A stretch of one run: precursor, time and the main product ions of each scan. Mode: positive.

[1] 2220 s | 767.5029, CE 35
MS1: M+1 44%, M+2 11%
mz[749.3183] = 100.0
mz[750.3643] = 57.4
mz[751.3702] = 12.7
mz[739.2719] = 6.8
mz[654.2532] = 5.8
mz[740.3403] = 4.1
mz[723.2764] = 4.0
mz[731.4001] = 3.9
mz[722.3077] = 3.8
mz[655.3188] = 3.6
mz[732.3946] = 3.6
mz[724.3152] = 2.2
mz[752.3597] = 1.8
mz[636.3260] = 1.7
mz[609.2719] = 1.5
mz[637.3412] = 1.5
mz[721.3361] = 1.4
mz[741.3349] = 1.3

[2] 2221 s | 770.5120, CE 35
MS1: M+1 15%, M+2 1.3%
mz[752.3008] = 100.0
mz[734.4267] = 5.9
mz[742.3200] = 5.7
mz[750.3342] = 3.9
mz[725.3102] = 3.2
mz[657.3851] = 3.1
mz[639.3189] = 2.6
mz[724.3375] = 2.5
mz[707.2303] = 1.5
mz[638.4103] = 1.3
mz[726.1644] = 1.3
mz[656.0842] = 1.1

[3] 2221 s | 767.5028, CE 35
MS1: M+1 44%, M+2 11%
mz[749.3340] = 100.0
mz[750.4380] = 35.4
mz[739.3063] = 7.6
mz[654.2618] = 6.8
mz[731.3295] = 5.6
mz[722.3403] = 4.8
mz[636.3030] = 3.7
mz[723.3392] = 3.0
mz[732.3740] = 2.8
mz[721.3939] = 2.8
mz[609.2837] = 2.8
mz[740.3806] = 2.8
mz[637.3644] = 1.9
mz[655.2278] = 1.8
mz[705.2202] = 1.2
mz[704.1846] = 1.1

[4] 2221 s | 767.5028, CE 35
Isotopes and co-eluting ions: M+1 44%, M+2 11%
mz[749.3797] = 100.0
mz[750.3441] = 37.6
mz[739.3135] = 7.7
mz[751.3143] = 6.8
mz[654.3110] = 6.3
mz[731.4489] = 5.0
mz[722.2838] = 4.6
mz[723.4135] = 3.0
mz[740.3477] = 2.7
mz[732.4364] = 2.3
mz[636.3050] = 2.2
mz[655.3187] = 1.9
mz[609.3205] = 1.8
mz[721.2629] = 1.6
mz[637.3209] = 1.4
mz[704.2695] = 1.1

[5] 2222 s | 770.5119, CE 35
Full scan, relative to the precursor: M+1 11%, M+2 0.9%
mz[752.2953] = 100.0
mz[734.3599] = 5.1
mz[742.3441] = 4.9
mz[750.4103] = 4.3
mz[725.2635] = 3.8
mz[657.3562] = 2.7
mz[656.3928] = 2.3
mz[724.2401] = 2.2
mz[726.2761] = 2.1
mz[639.3691] = 1.9
mz[655.3387] = 1.2
mz[638.3620] = 1.1

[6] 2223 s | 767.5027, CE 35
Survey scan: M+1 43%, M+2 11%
mz[749.3663] = 100.0
mz[750.4440] = 34.8
mz[654.2390] = 8.9
mz[739.2623] = 8.0
mz[731.4279] = 6.6
mz[722.3304] = 4.3
mz[636.2750] = 3.9
mz[723.3276] = 3.8
mz[721.5107] = 2.7
mz[740.2249] = 2.4
mz[609.2396] = 2.2
mz[732.5005] = 2.2
mz[655.2623] = 1.8
mz[637.4048] = 1.6
mz[704.2012] = 1.6
mz[705.2604] = 1.3
mz[579.1364] = 1.0
mz[665.2131] = 1.0

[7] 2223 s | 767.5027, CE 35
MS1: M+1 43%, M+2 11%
mz[749.3476] = 100.0
mz[750.3652] = 37.2
mz[739.2551] = 6.9
mz[751.4522] = 6.3
mz[654.2474] = 6.1
mz[722.2684] = 5.3
mz[731.3707] = 3.7
mz[723.2974] = 2.9
mz[740.3552] = 2.8
mz[636.3030] = 2.6
mz[655.2542] = 2.4
mz[732.5009] = 1.8
mz[721.2465] = 1.5
mz[637.1826] = 1.4
mz[705.2377] = 1.2
mz[609.2875] = 1.1
mz[724.3434] = 1.0

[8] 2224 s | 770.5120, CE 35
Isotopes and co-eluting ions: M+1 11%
mz[752.4215] = 100.0
mz[742.3249] = 5.6
mz[734.3658] = 4.9
mz[750.2847] = 4.5
mz[657.3361] = 3.0
mz[725.2195] = 3.0
mz[639.3679] = 2.5
mz[724.2625] = 2.4
mz[656.5374] = 1.8
mz[726.3535] = 1.5
mz[612.2845] = 1.3
mz[638.3718] = 1.3
mz[668.1883] = 1.2
mz[707.3011] = 1.1

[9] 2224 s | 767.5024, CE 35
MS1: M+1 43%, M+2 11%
mz[749.3110] = 100.0
mz[750.4603] = 37.1
mz[739.2855] = 8.2
mz[654.2609] = 6.9
mz[731.4182] = 5.5
mz[722.2405] = 4.7
mz[636.3131] = 4.1
mz[723.2469] = 3.3
mz[732.3343] = 2.3
mz[740.2939] = 1.9
mz[609.2094] = 1.9
mz[655.4034] = 1.9
mz[721.2517] = 1.5
mz[637.3421] = 1.4
mz[668.3515] = 1.3
mz[705.3203] = 1.3
mz[704.1154] = 1.2

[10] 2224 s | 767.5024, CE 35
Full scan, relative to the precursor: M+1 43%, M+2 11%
mz[749.3198] = 100.0
mz[750.3397] = 37.3
mz[739.2805] = 7.6
mz[751.3442] = 6.5
mz[654.2727] = 6.0
mz[731.4819] = 4.6
mz[722.2669] = 3.5
mz[723.2784] = 3.1
mz[740.3419] = 2.8
mz[636.2498] = 2.5
mz[732.4952] = 2.2
mz[655.2641] = 2.1
mz[721.3240] = 1.6
mz[609.3224] = 1.5
mz[704.3397] = 1.0
mz[637.3328] = 1.0

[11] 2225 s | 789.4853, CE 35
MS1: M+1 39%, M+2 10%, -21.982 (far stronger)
mz[745.4094] = 100.0
mz[761.4547] = 37.9
mz[771.4064] = 31.7
mz[746.5463] = 22.2
mz[717.4909] = 13.0
mz[727.4671] = 9.2
mz[762.5338] = 8.3
mz[772.4929] = 8.2
mz[728.5616] = 2.9
mz[648.3691] = 2.9
mz[718.4877] = 2.8
mz[743.5582] = 2.6
mz[704.4552] = 2.4
mz[716.5899] = 1.5
mz[662.4373] = 1.4
mz[660.5180] = 1.3
mz[676.5215] = 1.0

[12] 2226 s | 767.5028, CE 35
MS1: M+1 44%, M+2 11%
mz[749.3445] = 100.0
mz[750.3466] = 33.4
mz[654.1796] = 6.9
mz[739.2167] = 6.6
mz[731.4401] = 5.1
mz[722.2327] = 4.1
mz[636.2223] = 3.6
mz[655.2372] = 2.8
mz[721.5569] = 2.5
mz[723.3438] = 2.5
mz[740.3570] = 2.4
mz[732.5418] = 2.3
mz[609.3168] = 1.9
mz[637.3293] = 1.4
mz[665.2002] = 1.2
mz[704.1536] = 1.2
mz[692.3025] = 1.2

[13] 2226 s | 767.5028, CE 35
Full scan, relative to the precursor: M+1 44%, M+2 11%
mz[749.3380] = 100.0
mz[750.3288] = 30.6
mz[654.2734] = 6.4
mz[739.2554] = 6.2
mz[751.3431] = 6.2
mz[731.3757] = 4.2
mz[722.3586] = 3.6
mz[723.2973] = 3.1
mz[655.3480] = 2.4
mz[740.2868] = 2.4
mz[636.2523] = 2.3
mz[732.4598] = 2.0
mz[609.3007] = 1.8
mz[721.3959] = 1.7
mz[724.3917] = 1.2
mz[705.2829] = 1.2
mz[637.2983] = 1.2

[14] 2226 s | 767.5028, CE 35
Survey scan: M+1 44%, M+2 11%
mz[749.3362] = 100.0
mz[750.4008] = 48.7
mz[751.3674] = 8.8
mz[739.2932] = 6.8
mz[654.2640] = 5.3
mz[723.2651] = 3.6
mz[740.3298] = 3.5
mz[731.4277] = 3.3
mz[722.2955] = 3.2
mz[732.4166] = 2.6
mz[655.3701] = 2.5
mz[636.3625] = 1.7
mz[609.2662] = 1.6
mz[724.3253] = 1.3
mz[752.3923] = 1.2
mz[637.3561] = 1.2

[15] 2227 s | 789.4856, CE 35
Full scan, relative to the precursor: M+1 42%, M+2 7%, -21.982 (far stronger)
mz[745.4891] = 100.0
mz[771.5027] = 34.1
mz[761.4391] = 33.4
mz[746.4874] = 22.1
mz[717.4027] = 14.7
mz[762.5633] = 10.7
mz[772.5511] = 8.4
mz[727.4465] = 8.3
mz[718.5444] = 3.7
mz[648.4375] = 3.1
mz[728.6068] = 2.7
mz[743.4925] = 2.1
mz[704.4193] = 2.0
mz[676.4706] = 1.8
mz[675.6452] = 1.7
mz[660.5004] = 1.4
mz[661.8932] = 1.3

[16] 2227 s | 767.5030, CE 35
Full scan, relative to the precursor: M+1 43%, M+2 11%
mz[749.3526] = 100.0
mz[750.3557] = 32.8
mz[654.3179] = 8.1
mz[739.2542] = 7.5
mz[731.4319] = 5.4
mz[722.3149] = 5.1
mz[636.4351] = 3.2
mz[723.3315] = 3.1
mz[721.3220] = 2.3
mz[732.4527] = 2.2
mz[609.2597] = 1.9
mz[740.3922] = 1.7
mz[705.3504] = 1.6
mz[655.2742] = 1.4
mz[579.2255] = 1.3
mz[637.2987] = 1.2
mz[704.1335] = 1.1
mz[665.4122] = 1.1

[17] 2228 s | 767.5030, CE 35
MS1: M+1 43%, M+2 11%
mz[749.2939] = 100.0
mz[750.3442] = 35.7
mz[751.3849] = 7.1
mz[654.2381] = 6.9
mz[739.2689] = 6.9
mz[731.3799] = 4.2
mz[722.5128] = 3.5
mz[721.5962] = 2.8
mz[740.2974] = 2.6
mz[732.4794] = 2.6
mz[723.4004] = 2.6
mz[636.3598] = 2.4
mz[655.3176] = 2.3
mz[609.2704] = 1.5
mz[705.2508] = 1.2
mz[724.3154] = 1.1

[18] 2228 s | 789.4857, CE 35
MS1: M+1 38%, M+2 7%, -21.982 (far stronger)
mz[745.4547] = 100.0
mz[746.4489] = 36.5
mz[761.4680] = 35.6
mz[771.4198] = 31.7
mz[762.4800] = 13.5
mz[772.4848] = 12.6
mz[717.5345] = 11.3
mz[727.4249] = 8.9
mz[747.5495] = 7.6
mz[718.5735] = 6.2
mz[728.4857] = 3.6
mz[773.5688] = 3.4
mz[716.9236] = 3.3
mz[403.8600] = 2.9
mz[648.4924] = 2.7
mz[763.4740] = 2.3
mz[743.5239] = 2.3
mz[676.3152] = 2.3

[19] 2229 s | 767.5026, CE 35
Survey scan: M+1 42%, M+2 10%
mz[749.3202] = 100.0
mz[750.4487] = 35.1
mz[654.2476] = 7.6
mz[739.3519] = 7.6
mz[731.3959] = 5.6
mz[722.3394] = 4.5
mz[636.3077] = 3.9
mz[723.3035] = 3.1
mz[721.4390] = 2.2
mz[740.4180] = 2.1
mz[732.4329] = 1.9
mz[655.3092] = 1.8
mz[637.3853] = 1.7
mz[704.2494] = 1.6
mz[609.3210] = 1.4
mz[665.2973] = 1.4
mz[705.5380] = 1.2
mz[738.7495] = 1.1

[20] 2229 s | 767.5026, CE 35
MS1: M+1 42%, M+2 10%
mz[749.3433] = 100.0
mz[750.3622] = 37.5
mz[739.2894] = 9.0
mz[751.4651] = 6.6
mz[654.2401] = 5.3
mz[731.3829] = 4.8
mz[722.3431] = 3.7
mz[723.2682] = 3.5
mz[636.3288] = 2.6
mz[732.4473] = 2.6
mz[655.2774] = 2.4
mz[740.3616] = 2.3
mz[721.4809] = 2.1
mz[609.2913] = 1.5
mz[705.4293] = 1.1
mz[637.3527] = 1.0

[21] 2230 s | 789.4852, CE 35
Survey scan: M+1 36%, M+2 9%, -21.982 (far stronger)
mz[745.4566] = 100.0
mz[761.5178] = 35.5
mz[771.4884] = 32.5
mz[746.5035] = 22.7
mz[717.5093] = 15.3
mz[727.4680] = 9.8
mz[772.5342] = 7.7
mz[762.4922] = 7.6
mz[648.3956] = 3.4
mz[718.5163] = 3.1
mz[743.5248] = 2.3
mz[728.4803] = 2.2
mz[704.3058] = 2.1
mz[662.4102] = 1.4
mz[676.5051] = 1.4
mz[716.1981] = 1.0

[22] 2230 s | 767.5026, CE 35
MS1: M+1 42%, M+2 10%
mz[749.3558] = 100.0
mz[750.4362] = 34.4
mz[739.3171] = 7.7
mz[654.2259] = 7.4
mz[731.3436] = 4.9
mz[636.2966] = 4.3
mz[722.3088] = 4.0
mz[723.3616] = 3.1
mz[740.3846] = 2.3
mz[609.2177] = 2.3
mz[655.3118] = 2.1
mz[732.4847] = 2.0
mz[721.3327] = 1.9
mz[637.2158] = 1.4
mz[668.1915] = 1.2
mz[705.3206] = 1.2
mz[704.2156] = 1.1

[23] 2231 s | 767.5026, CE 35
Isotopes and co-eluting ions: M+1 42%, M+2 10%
mz[749.3400] = 100.0
mz[750.3566] = 34.8
mz[739.2975] = 7.4
mz[654.3024] = 6.1
mz[751.4600] = 5.9
mz[731.3631] = 4.5
mz[722.3124] = 3.9
mz[723.3587] = 3.9
mz[655.2945] = 2.7
mz[732.4582] = 2.2
mz[740.4308] = 2.1
mz[636.4116] = 1.9
mz[609.3134] = 1.8
mz[721.4112] = 1.7
mz[705.3784] = 1.1
mz[704.1933] = 1.1

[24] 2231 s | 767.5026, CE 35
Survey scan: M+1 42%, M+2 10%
mz[749.3963] = 100.0
mz[750.3482] = 42.0
mz[751.3592] = 9.5
mz[739.2999] = 6.4
mz[654.2592] = 4.8
mz[731.4388] = 3.6
mz[740.3406] = 3.3
mz[723.3212] = 3.3
mz[655.3348] = 2.6
mz[722.3282] = 2.5
mz[732.3805] = 2.3
mz[636.4228] = 1.6
mz[721.5777] = 1.4
mz[609.3258] = 1.3
mz[724.3231] = 1.1
mz[637.3673] = 1.1
mz[752.4382] = 1.0

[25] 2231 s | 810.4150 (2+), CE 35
mz[736.5711] = 100.0
mz[680.0170] = 55.0
mz[801.7980] = 32.4
mz[1164.4438] = 21.7
mz[666.1697] = 18.1
mz[722.6121] = 15.4
mz[1165.5011] = 13.4
mz[737.4335] = 13.4
mz[802.4689] = 13.1
mz[1221.5366] = 9.9
mz[788.5432] = 9.6
mz[787.7841] = 9.0
mz[1065.4336] = 8.3
mz[681.0687] = 5.7
mz[994.3650] = 4.9
mz[1222.5159] = 4.9
mz[793.1509] = 4.8
mz[308.1923] = 4.5

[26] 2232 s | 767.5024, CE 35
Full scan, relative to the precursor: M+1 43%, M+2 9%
mz[749.3173] = 100.0
mz[750.3439] = 35.0
mz[739.2731] = 8.2
mz[654.2336] = 7.1
mz[722.3660] = 5.5
mz[731.3840] = 4.8
mz[636.2730] = 3.7
mz[740.3674] = 2.6
mz[723.4240] = 2.3
mz[721.2242] = 2.2
mz[732.4417] = 2.0
mz[655.2972] = 1.6
mz[704.2802] = 1.4
mz[609.4239] = 1.4
mz[637.3591] = 1.4
mz[705.3167] = 1.3

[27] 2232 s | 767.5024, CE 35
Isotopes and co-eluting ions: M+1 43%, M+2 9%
mz[749.3441] = 100.0
mz[750.3659] = 37.9
mz[751.3464] = 8.1
mz[739.3235] = 7.6
mz[654.2520] = 6.5
mz[731.3672] = 4.7
mz[722.3609] = 3.4
mz[723.3304] = 3.2
mz[636.3595] = 3.2
mz[740.3837] = 3.0
mz[732.4664] = 2.1
mz[655.2859] = 2.1
mz[721.5850] = 1.7
mz[609.2107] = 1.5
mz[705.2834] = 1.4
mz[724.4125] = 1.2
mz[637.3677] = 1.1

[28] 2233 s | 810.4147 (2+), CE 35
mz[736.3555] = 100.0
mz[737.1375] = 91.3
mz[680.6091] = 56.6
mz[679.8052] = 46.8
mz[1164.4550] = 32.3
mz[801.8869] = 22.1
mz[722.6066] = 18.3
mz[1165.4680] = 17.9
mz[787.8775] = 16.7
mz[788.5514] = 14.6
mz[1221.5747] = 13.5
mz[1065.4309] = 13.4
mz[665.8110] = 10.9
mz[666.4447] = 9.6
mz[793.0765] = 7.8
mz[1222.5551] = 7.1
mz[1066.4679] = 6.2
mz[1166.3987] = 6.2

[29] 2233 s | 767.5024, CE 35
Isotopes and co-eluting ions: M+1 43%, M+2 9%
mz[751.2175] = 100.0
mz[733.5072] = 4.5
mz[741.5019] = 3.9
mz[724.3384] = 3.4
mz[656.4036] = 3.3
mz[749.5824] = 2.9
mz[638.3704] = 2.6
mz[655.5463] = 2.4
mz[740.8992] = 2.1
mz[723.4886] = 2.0
mz[706.2502] = 1.5
mz[611.2994] = 1.5
mz[637.4266] = 1.3
mz[725.3991] = 1.3

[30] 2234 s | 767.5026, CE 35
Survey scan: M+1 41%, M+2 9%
mz[749.3276] = 100.0
mz[750.4502] = 33.1
mz[739.2645] = 7.2
mz[654.2468] = 6.5
mz[731.3940] = 4.8
mz[722.1713] = 4.7
mz[636.3242] = 4.1
mz[723.3195] = 2.8
mz[609.2881] = 2.3
mz[740.3480] = 2.1
mz[655.3607] = 2.1
mz[732.4221] = 2.0
mz[721.1329] = 1.6
mz[637.3666] = 1.4
mz[705.3453] = 1.2
mz[666.2608] = 1.1

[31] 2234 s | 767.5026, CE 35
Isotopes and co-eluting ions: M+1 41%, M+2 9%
mz[749.3444] = 100.0
mz[750.3223] = 37.7
mz[739.2505] = 7.6
mz[751.3533] = 7.1
mz[654.2536] = 6.4
mz[731.3671] = 4.6
mz[722.1609] = 4.3
mz[723.3414] = 3.5
mz[740.3293] = 3.0
mz[655.2200] = 2.7
mz[636.3036] = 2.4
mz[732.3390] = 1.7
mz[609.2520] = 1.4
mz[705.3812] = 1.4
mz[637.2863] = 1.3
mz[721.0892] = 1.2
mz[704.3086] = 1.1

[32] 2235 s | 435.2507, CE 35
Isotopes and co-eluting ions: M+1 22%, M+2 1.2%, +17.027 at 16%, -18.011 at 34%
mz[416.9777] = 100.0
mz[337.2457] = 32.8
mz[263.2165] = 13.2
mz[245.2743] = 8.1
mz[155.0712] = 1.9
mz[173.0848] = 1.6

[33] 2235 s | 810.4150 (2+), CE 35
mz[736.5414] = 100.0
mz[680.0413] = 54.0
mz[801.7919] = 32.5
mz[1164.4872] = 21.3
mz[788.1050] = 15.6
mz[666.1015] = 15.5
mz[722.6024] = 15.3
mz[802.4006] = 12.0
mz[1165.4382] = 11.8
mz[1065.4410] = 9.9
mz[1221.4991] = 9.5
mz[737.4543] = 9.1
mz[1222.4950] = 7.0
mz[680.9539] = 5.7
mz[994.3271] = 4.5
mz[1066.4196] = 4.0
mz[727.6663] = 3.3
mz[793.3968] = 3.1

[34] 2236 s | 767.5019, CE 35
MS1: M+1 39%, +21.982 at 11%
mz[749.3456] = 100.0
mz[750.3596] = 32.2
mz[739.3635] = 6.7
mz[654.2524] = 6.3
mz[731.4351] = 4.8
mz[636.3535] = 4.3
mz[722.2766] = 4.2
mz[723.3652] = 2.9
mz[732.4641] = 2.3
mz[721.2289] = 1.7
mz[609.2952] = 1.7
mz[740.3748] = 1.7
mz[655.3099] = 1.5
mz[705.4255] = 1.4
mz[579.2513] = 1.3
mz[637.3969] = 1.2
mz[665.1658] = 1.1

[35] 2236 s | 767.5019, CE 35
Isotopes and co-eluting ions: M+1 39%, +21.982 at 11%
mz[749.3044] = 100.0
mz[750.3602] = 36.5
mz[739.2958] = 8.4
mz[751.3574] = 8.3
mz[654.2949] = 6.6
mz[722.0210] = 5.6
mz[731.3925] = 4.3
mz[723.2145] = 4.3
mz[636.3461] = 2.9
mz[740.3854] = 2.8
mz[732.4641] = 2.3
mz[655.2967] = 2.0
mz[609.0478] = 1.6
mz[704.1808] = 1.3
mz[705.4251] = 1.3
mz[637.3323] = 1.2
mz[724.3226] = 1.1

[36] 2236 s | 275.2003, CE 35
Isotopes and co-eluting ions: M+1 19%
mz[159.0796] = 100.0
mz[257.1711] = 88.2
mz[239.2368] = 62.1
mz[147.1444] = 43.3
mz[219.1647] = 35.9
mz[173.1755] = 33.2
mz[145.0543] = 27.4
mz[157.1222] = 21.8
mz[161.1713] = 21.6
mz[133.0665] = 21.1
mz[229.1612] = 19.2
mz[119.0667] = 17.6
mz[105.0545] = 15.0
mz[160.1657] = 15.0
mz[183.1143] = 14.2
mz[258.1489] = 14.1
mz[240.2467] = 11.7
mz[131.0761] = 11.5

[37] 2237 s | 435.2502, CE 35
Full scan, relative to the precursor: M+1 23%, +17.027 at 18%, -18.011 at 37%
mz[417.1704] = 100.0
mz[337.2600] = 59.8
mz[263.1928] = 22.1
mz[416.4461] = 14.7
mz[245.2665] = 10.9
mz[155.1044] = 3.2
mz[173.1061] = 2.5
mz[168.9745] = 2.0
mz[361.0206] = 1.5

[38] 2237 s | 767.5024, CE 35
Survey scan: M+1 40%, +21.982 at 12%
mz[749.3314] = 100.0
mz[750.3381] = 31.8
mz[739.3076] = 7.5
mz[654.2328] = 7.1
mz[731.4534] = 4.9
mz[722.2254] = 4.7
mz[636.2270] = 3.2
mz[723.2650] = 3.2
mz[609.3249] = 2.3
mz[655.2634] = 2.2
mz[740.3914] = 2.1
mz[732.4188] = 2.1
mz[721.2181] = 2.0
mz[704.0911] = 1.6
mz[637.2317] = 1.4
mz[705.3625] = 1.2
mz[668.2413] = 1.0
mz[650.4301] = 1.0

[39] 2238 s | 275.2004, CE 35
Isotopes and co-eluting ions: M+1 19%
mz[159.0802] = 100.0
mz[257.1686] = 90.1
mz[239.2227] = 65.5
mz[147.1884] = 44.1
mz[219.1405] = 35.5
mz[173.0773] = 35.0
mz[145.1673] = 27.4
mz[161.1619] = 24.0
mz[157.1198] = 20.6
mz[119.0968] = 17.5
mz[133.1604] = 17.4
mz[229.2102] = 16.2
mz[105.0743] = 15.2
mz[183.0558] = 12.9
mz[160.1543] = 12.9
mz[211.0464] = 12.5
mz[258.2572] = 11.2
mz[240.2740] = 10.5

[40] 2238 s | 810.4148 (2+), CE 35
mz[737.0137] = 100.0
mz[736.3384] = 86.1
mz[680.0660] = 85.6
mz[1164.4364] = 32.7
mz[1165.4691] = 20.2
mz[801.7734] = 19.9
mz[788.1047] = 18.8
mz[722.6401] = 18.7
mz[681.1216] = 15.1
mz[1221.5332] = 13.6
mz[666.5823] = 13.4
mz[665.8627] = 11.9
mz[1065.4006] = 11.9
mz[793.0750] = 10.5
mz[1222.6066] = 7.9
mz[737.9955] = 7.5
mz[1066.4280] = 7.3
mz[789.0460] = 7.2

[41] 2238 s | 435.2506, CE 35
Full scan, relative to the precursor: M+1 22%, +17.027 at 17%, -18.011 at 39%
mz[416.9541] = 100.0
mz[337.2616] = 47.7
mz[263.2387] = 22.7
mz[154.9758] = 3.3
mz[173.0633] = 1.9
mz[169.0873] = 1.5
mz[361.1249] = 1.1

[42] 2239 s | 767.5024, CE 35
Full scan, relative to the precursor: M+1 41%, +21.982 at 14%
mz[749.3622] = 100.0
mz[750.3578] = 32.9
mz[654.2611] = 7.4
mz[739.3433] = 6.8
mz[731.4064] = 6.2
mz[722.2975] = 4.2
mz[636.2656] = 3.6
mz[723.3037] = 3.2
mz[721.3963] = 2.9
mz[609.2028] = 2.3
mz[740.3777] = 2.2
mz[732.5069] = 2.0
mz[655.4295] = 1.4
mz[579.4244] = 1.3
mz[705.4178] = 1.2
mz[704.2144] = 1.1
mz[666.2928] = 1.1
mz[665.1859] = 1.0

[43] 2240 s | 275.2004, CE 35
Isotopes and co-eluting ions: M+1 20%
mz[257.1797] = 100.0
mz[159.0852] = 94.3
mz[239.1983] = 65.1
mz[147.1335] = 40.8
mz[219.2534] = 39.0
mz[173.0665] = 29.1
mz[157.0749] = 21.6
mz[133.1077] = 19.4
mz[229.1320] = 18.0
mz[119.0359] = 16.8
mz[258.3075] = 13.9
mz[105.0176] = 13.3
mz[201.1646] = 11.7
mz[197.1454] = 11.5
mz[183.0772] = 11.0
mz[160.0912] = 10.5
mz[131.1432] = 9.6
mz[171.1187] = 9.6

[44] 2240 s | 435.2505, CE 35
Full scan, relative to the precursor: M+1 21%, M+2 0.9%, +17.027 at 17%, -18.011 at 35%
mz[417.0098] = 100.0
mz[337.2640] = 29.8
mz[245.2492] = 7.8
mz[173.0056] = 1.6
mz[155.0424] = 1.5
mz[262.7431] = 1.5

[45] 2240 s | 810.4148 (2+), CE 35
mz[736.3768] = 100.0
mz[737.0106] = 66.5
mz[801.9141] = 64.6
mz[679.7793] = 52.5
mz[680.4771] = 40.0
mz[1164.4370] = 32.7
mz[788.1140] = 23.8
mz[666.0121] = 20.3
mz[1165.4646] = 17.6
mz[1221.5488] = 14.0
mz[1065.4004] = 12.4
mz[722.9885] = 10.8
mz[722.3271] = 10.0
mz[1222.5392] = 10.0
mz[793.5215] = 8.6
mz[994.4119] = 6.3
mz[1066.4231] = 5.8
mz[727.6846] = 5.0

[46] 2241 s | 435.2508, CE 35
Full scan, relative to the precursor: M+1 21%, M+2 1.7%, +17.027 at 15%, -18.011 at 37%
mz[417.0004] = 100.0
mz[337.2830] = 29.9
mz[263.1514] = 12.9
mz[245.2737] = 7.8
mz[155.0630] = 1.8
mz[173.0943] = 1.6

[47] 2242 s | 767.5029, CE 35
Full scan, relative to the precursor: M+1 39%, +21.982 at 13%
mz[749.3676] = 100.0
mz[750.3378] = 30.4
mz[654.3239] = 7.3
mz[739.3846] = 6.4
mz[731.4424] = 5.7
mz[722.3691] = 4.0
mz[636.3117] = 3.7
mz[721.5652] = 2.6
mz[723.3397] = 2.5
mz[732.4141] = 1.9
mz[609.1761] = 1.9
mz[655.3951] = 1.6
mz[740.3764] = 1.6
mz[704.1882] = 1.5
mz[637.4302] = 1.2
mz[579.3411] = 1.0
mz[705.3181] = 1.0

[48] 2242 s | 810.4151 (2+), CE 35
mz[736.5869] = 100.0
mz[680.0627] = 50.1
mz[737.5153] = 19.6
mz[1164.4338] = 18.6
mz[788.1793] = 13.6
mz[1165.5325] = 12.0
mz[722.6141] = 11.8
mz[681.0701] = 11.8
mz[802.1555] = 10.4
mz[665.8622] = 8.7
mz[1065.4229] = 8.6
mz[1221.5308] = 6.8
mz[666.4631] = 5.6
mz[793.1968] = 5.3
mz[793.9988] = 4.7
mz[994.4097] = 4.5
mz[1066.4764] = 4.5
mz[1222.5457] = 4.4

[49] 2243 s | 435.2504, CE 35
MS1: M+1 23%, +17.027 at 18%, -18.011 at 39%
mz[417.0827] = 100.0
mz[337.3523] = 29.2
mz[416.4078] = 19.8
mz[263.2319] = 14.1
mz[245.2834] = 9.5
mz[336.7197] = 3.5
mz[155.0430] = 1.9
mz[173.1335] = 1.6
mz[169.0572] = 1.3

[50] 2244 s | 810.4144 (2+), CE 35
mz[736.5742] = 100.0
mz[680.0885] = 53.6
mz[737.5429] = 23.1
mz[1164.4509] = 20.2
mz[801.8146] = 15.6
mz[722.6939] = 13.1
mz[1165.5380] = 11.7
mz[681.1776] = 10.6
mz[788.7175] = 10.4
mz[787.8156] = 8.4
mz[666.5856] = 8.3
mz[1221.5159] = 8.3
mz[1065.4598] = 8.3
mz[1222.5698] = 6.4
mz[793.5318] = 6.3
mz[665.8647] = 5.9
mz[727.9028] = 5.8
mz[1066.5244] = 5.3

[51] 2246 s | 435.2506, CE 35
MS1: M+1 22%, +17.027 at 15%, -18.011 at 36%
mz[417.0732] = 100.0
mz[337.2454] = 34.9
mz[416.4284] = 23.5
mz[245.2620] = 9.0
mz[262.7550] = 2.3
mz[155.0103] = 1.7
mz[173.0108] = 1.6
mz[361.0223] = 1.2
mz[169.1054] = 1.2

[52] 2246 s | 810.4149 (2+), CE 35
mz[736.6124] = 100.0
mz[680.0577] = 54.4
mz[801.7953] = 29.4
mz[1164.5115] = 20.9
mz[666.0717] = 16.8
mz[787.8650] = 10.4
mz[1165.4583] = 10.3
mz[1065.4056] = 9.5
mz[723.1629] = 9.4
mz[802.5353] = 8.7
mz[737.4516] = 8.6
mz[1221.5406] = 8.5
mz[788.4697] = 7.5
mz[793.3914] = 7.1
mz[680.8799] = 6.1
mz[722.3505] = 6.0
mz[1222.5516] = 5.8
mz[1066.4456] = 4.6

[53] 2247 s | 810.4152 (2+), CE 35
mz[736.3505] = 100.0
mz[680.1065] = 85.0
mz[736.9522] = 60.5
mz[1164.4558] = 29.4
mz[788.2518] = 26.5
mz[737.5714] = 26.2
mz[666.0726] = 22.4
mz[722.6082] = 21.8
mz[1165.5499] = 18.6
mz[681.1268] = 15.9
mz[802.0104] = 14.8
mz[1065.4072] = 13.7
mz[1221.4977] = 12.1
mz[1222.5334] = 8.3
mz[793.0802] = 8.1
mz[1066.4529] = 7.1
mz[994.4288] = 6.0
mz[801.3917] = 5.9

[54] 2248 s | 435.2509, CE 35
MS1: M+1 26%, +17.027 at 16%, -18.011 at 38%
mz[417.0818] = 100.0
mz[337.3636] = 51.0
mz[263.2296] = 19.6
mz[416.4353] = 16.1
mz[245.2217] = 11.0
mz[154.9973] = 2.7
mz[169.0877] = 2.2
mz[173.0764] = 1.9
mz[361.0787] = 1.5

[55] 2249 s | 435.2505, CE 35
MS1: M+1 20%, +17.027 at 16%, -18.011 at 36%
mz[417.0717] = 100.0
mz[337.2273] = 34.8
mz[416.3772] = 22.3
mz[263.2692] = 12.6
mz[245.2535] = 8.9
mz[173.0467] = 2.7
mz[155.0571] = 2.0
mz[169.0435] = 1.2

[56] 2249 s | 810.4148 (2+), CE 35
mz[736.3034] = 100.0
mz[737.0504] = 73.0
mz[801.8041] = 61.7
mz[679.8602] = 56.1
mz[680.5146] = 34.9
mz[1164.5267] = 29.6
mz[788.1581] = 27.2
mz[722.6368] = 23.3
mz[1165.5264] = 18.9
mz[802.5287] = 15.8
mz[1065.4717] = 15.2
mz[665.8434] = 14.1
mz[666.5387] = 11.8
mz[1221.4542] = 11.2
mz[1222.5718] = 6.8
mz[1066.4670] = 6.1
mz[727.8544] = 5.8
mz[793.1788] = 5.6

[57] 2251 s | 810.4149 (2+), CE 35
mz[736.6207] = 100.0
mz[680.0613] = 54.1
mz[1164.4718] = 21.0
mz[737.5637] = 14.7
mz[722.6633] = 14.1
mz[681.0709] = 12.0
mz[1165.5164] = 11.2
mz[801.7772] = 10.9
mz[666.5062] = 8.5
mz[1065.4528] = 8.2
mz[787.7592] = 8.0
mz[1221.4746] = 7.9
mz[788.4595] = 7.9
mz[793.4741] = 6.8
mz[665.8315] = 6.4
mz[1222.6210] = 4.5
mz[789.0777] = 4.3
mz[1066.5430] = 4.1

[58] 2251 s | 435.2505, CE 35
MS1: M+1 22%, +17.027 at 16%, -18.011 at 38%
mz[417.0342] = 100.0
mz[337.2670] = 43.9
mz[263.2076] = 24.6
mz[245.1997] = 9.2
mz[416.2487] = 7.8
mz[154.9738] = 3.3
mz[173.0126] = 2.3
mz[169.0942] = 2.1
mz[319.2465] = 1.2

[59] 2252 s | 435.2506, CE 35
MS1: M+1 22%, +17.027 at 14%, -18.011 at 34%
mz[417.0509] = 100.0
mz[337.1915] = 35.0
mz[416.3994] = 23.2
mz[263.2708] = 13.9
mz[245.1852] = 8.9
mz[155.0346] = 2.4
mz[173.1590] = 1.8
mz[169.0681] = 1.1

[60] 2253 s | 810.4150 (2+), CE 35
mz[736.3600] = 100.0
mz[737.0414] = 79.1
mz[679.8597] = 47.9
mz[680.5420] = 42.0
mz[1164.4932] = 33.1
mz[788.0825] = 21.9
mz[722.6121] = 20.4
mz[801.7450] = 19.6
mz[1165.5316] = 17.8
mz[665.8470] = 13.7
mz[1065.4434] = 13.3
mz[1221.4551] = 11.9
mz[793.1886] = 10.5
mz[1222.5248] = 10.5
mz[666.5891] = 10.0
mz[737.9829] = 9.1
mz[1066.4854] = 7.1
mz[789.0202] = 6.9

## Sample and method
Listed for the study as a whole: Jatropha curcas, blank sample
MS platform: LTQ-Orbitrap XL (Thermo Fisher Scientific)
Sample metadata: tissue: fruit; dev stage: stage 2; organism: Jatropha curcas; isolate: KDRI2022_SE15_JC0002
Title: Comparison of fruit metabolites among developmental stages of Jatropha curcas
